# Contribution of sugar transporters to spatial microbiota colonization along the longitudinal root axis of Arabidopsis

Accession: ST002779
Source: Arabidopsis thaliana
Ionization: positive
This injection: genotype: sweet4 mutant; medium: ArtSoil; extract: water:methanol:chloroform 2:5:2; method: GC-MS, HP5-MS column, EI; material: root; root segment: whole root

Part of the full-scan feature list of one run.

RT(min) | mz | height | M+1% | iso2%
14.09 | 129.0 | 7.0e3 | - | -
14.09 | 218.1 | 6.5e3 | - | -
14.09 | 204.1 | 5.4e3 | - | -
14.10 | 191.1 | 5.1e3 | - | -
14.10 | 118.1 | 8.3e3 | - | -
14.10 | 119.0 | 2.5e3 | - | -
14.11 | 209.1 | 6.8e3 | 24 | -
14.11 | 194.1 | 2.6e3 | - | -
14.11 | 179.0 | 2.0e3 | - | -
14.11 | 224.1 | 6.2e3 | - | -
14.11 | 231.0 | 2.6e3 | - | -
14.11 | 334.1 | 3.3e3 | - | -
14.12 | 219.1 | 4.0e3 | - | -
14.12 | 292.1 | 1.0e4 | 31 | 16
14.12 | 333.1 | 9.8e3 | - | -
14.12 | 305.1 | 3.6e3 | - | -
14.20 | 174.0 | 3.3e3 | - | -
14.26 | 379.2 | 2.9e3 | 34 | 17
14.28 | 191.0 | 6.1e3 | - | -
14.28 | 186.0 | 2.0e3 | - | -
14.28 | 117.0 | 1.1e4 | - | -
14.28 | 204.1 | 6.5e3 | - | -
14.28 | 101.0 | 5.8e3 | - | -
14.28 | 189.0 | 5.5e3 | - | -
14.28 | 218.1 | 5.2e3 | - | -
14.28 | 214.1 | 3.1e3 | - | -
14.28 | 135.0 | 2.8e3 | - | -
14.28 | 113.0 | 2.7e3 | - | -
14.28 | 119.0 | 2.7e3 | - | -
14.29 | 103.0 | 1.4e4 | 14 | -
14.29 | 89.0 | 1.0e4 | - | -
14.29 | 231.1 | 9.4e3 | - | -
14.29 | 143.0 | 8.1e3 | - | -
14.29 | 247.1 | 6.9e3 | 24 | -
14.29 | 205.1 | 5.7e3 | - | -
14.29 | 116.0 | 5.6e3 | - | -
14.29 | 172.1 | 5.3e3 | - | -
14.29 | 72.1 | 4.9e3 | - | -
14.29 | 176.0 | 4.1e3 | - | -
14.29 | 200.0 | 3.6e3 | - | -
